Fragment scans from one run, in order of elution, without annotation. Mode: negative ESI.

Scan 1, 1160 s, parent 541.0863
strong (>30%): 213.014 215.062 497.094
medium (5-30%): 60.917 60.920 302.235 310.046 458.715

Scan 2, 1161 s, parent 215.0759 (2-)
strong (>30%): 122.893 125.872 157.863 166.992 186.897 194.987
medium (5-30%): 60.652 76.833 104.841 112.984 131.863 167.767 218.923 218.941

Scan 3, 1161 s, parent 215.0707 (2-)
strong (>30%): 122.893 125.872 166.992 186.897 194.987 218.917
medium (5-30%): 53.870 59.951 60.652 71.028 74.157 109.887 142.397 157.861

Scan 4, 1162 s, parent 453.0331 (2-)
strong (>30%): 213.014 215.671 453.032
medium (5-30%): 50.421 50.867 60.832 84.913 86.836 96.077 132.420 143.011 215.647 258.937 472.414

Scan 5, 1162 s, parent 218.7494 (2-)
strong (>30%): 60.654 133.970 170.988 190.987 198.982 199.000
medium (5-30%): 54.519 67.683 72.158 73.847 89.023 90.929 137.029

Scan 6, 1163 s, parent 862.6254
strong (>30%): 61.978 77.980 82.109 85.963 116.036 161.165 213.014 224.196 526.672

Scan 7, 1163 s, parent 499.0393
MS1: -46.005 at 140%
strong (>30%): 453.034
medium (5-30%): 60.041 87.007 274.064 410.491 432.090

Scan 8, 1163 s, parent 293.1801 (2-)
strong (>30%): 96.959 293.179
weak (<5%): 61.004 85.308 92.994 117.154 138.770 179.779 179.798 229.028 246.526 252.991 260.772 272.998

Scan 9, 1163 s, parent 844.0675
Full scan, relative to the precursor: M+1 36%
strong (>30%): 60.958 214.914 214.940
medium (5-30%): 723.550

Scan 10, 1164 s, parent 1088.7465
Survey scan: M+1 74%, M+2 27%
strong (>30%): 143.118 155.081 186.125 197.129 239.172 256.203 409.870 1088.741

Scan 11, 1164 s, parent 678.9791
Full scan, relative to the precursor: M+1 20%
strong (>30%): 61.000 166.992
medium (5-30%): 53.425 89.111 145.485 329.445

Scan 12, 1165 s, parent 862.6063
strong (>30%): 61.002 213.014 302.188 302.290

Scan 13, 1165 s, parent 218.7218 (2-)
strong (>30%): 60.654 93.759 109.763 118.330 127.093 129.732 170.986 178.993 185.889 190.989 198.981 199.000

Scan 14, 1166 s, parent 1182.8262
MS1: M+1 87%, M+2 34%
strong (>30%): 217.025 478.479 1182.832
medium (5-30%): 366.793

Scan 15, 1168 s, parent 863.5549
strong (>30%): 61.004 213.014 236.802 241.873 336.843 388.471

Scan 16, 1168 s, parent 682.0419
strong (>30%): 61.004 453.032 682.037
medium (5-30%): 96.129 120.008 204.258 301.852

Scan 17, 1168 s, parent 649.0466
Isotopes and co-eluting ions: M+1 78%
strong (>30%): 649.044
medium (5-30%): 53.054 60.999 61.002 435.028

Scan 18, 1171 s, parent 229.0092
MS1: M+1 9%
strong (>30%): 229.009

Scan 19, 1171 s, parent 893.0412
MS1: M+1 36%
strong (>30%): 73.790 106.635 181.014 192.647 245.313 250.284

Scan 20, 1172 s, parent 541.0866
strong (>30%): 213.014 215.066 497.097
medium (5-30%): 60.916 60.920 215.044

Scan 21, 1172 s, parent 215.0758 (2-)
strong (>30%): 60.706 122.893 125.872 166.991 186.896 194.987 217.436
medium (5-30%): 109.991 113.530 119.772 126.879 157.862 220.336

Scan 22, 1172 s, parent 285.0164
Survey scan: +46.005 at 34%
strong (>30%): 257.022
medium (5-30%): 101.955 216.989 264.991

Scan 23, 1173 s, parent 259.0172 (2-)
strong (>30%): 259.017
medium (5-30%): 143.010 213.014 239.013
weak (<5%): 56.707 58.967 60.717 163.017 192.990 211.015 214.017 217.126 217.151 257.003

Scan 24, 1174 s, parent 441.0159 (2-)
strong (>30%): 441.016
medium (5-30%): 59.005 60.711 76.207 83.832 153.362 181.211 217.281 217.305 217.933 392.275 459.168

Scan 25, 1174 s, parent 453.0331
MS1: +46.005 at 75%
strong (>30%): 213.014 453.034
medium (5-30%): 80.875 123.939 143.011 399.402

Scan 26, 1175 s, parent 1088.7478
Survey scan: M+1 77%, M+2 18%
strong (>30%): 143.118 155.082 197.129 198.866 227.065 299.204 717.068 869.472

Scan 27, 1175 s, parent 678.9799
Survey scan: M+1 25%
strong (>30%): 166.992
medium (5-30%): 61.001 61.004 314.984 325.958

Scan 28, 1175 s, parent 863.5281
strong (>30%): 69.037 82.867 117.879 213.013 380.327 435.020 582.072

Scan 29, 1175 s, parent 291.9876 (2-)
strong (>30%): 228.025 291.988
medium (5-30%): 217.291 228.001
weak (<5%): 57.572 58.032 62.396 109.394 188.703

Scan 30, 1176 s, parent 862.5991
strong (>30%): 61.002 90.947 175.102 213.015 222.138 301.300 312.733 594.933

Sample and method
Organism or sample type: Mus musculus
Mass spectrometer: Thermo Q Exactive HF-X Orbitrap
Extract: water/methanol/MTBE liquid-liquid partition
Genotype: wild type
Method: reversed phase C18 lipidomics, positive/negative switching
Material: liver
Strain: C57BL/6J
Run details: chromatography: Reversed phase; Acquity BEH C18 (100 x 2.1mm, 1.7um)
Dataset: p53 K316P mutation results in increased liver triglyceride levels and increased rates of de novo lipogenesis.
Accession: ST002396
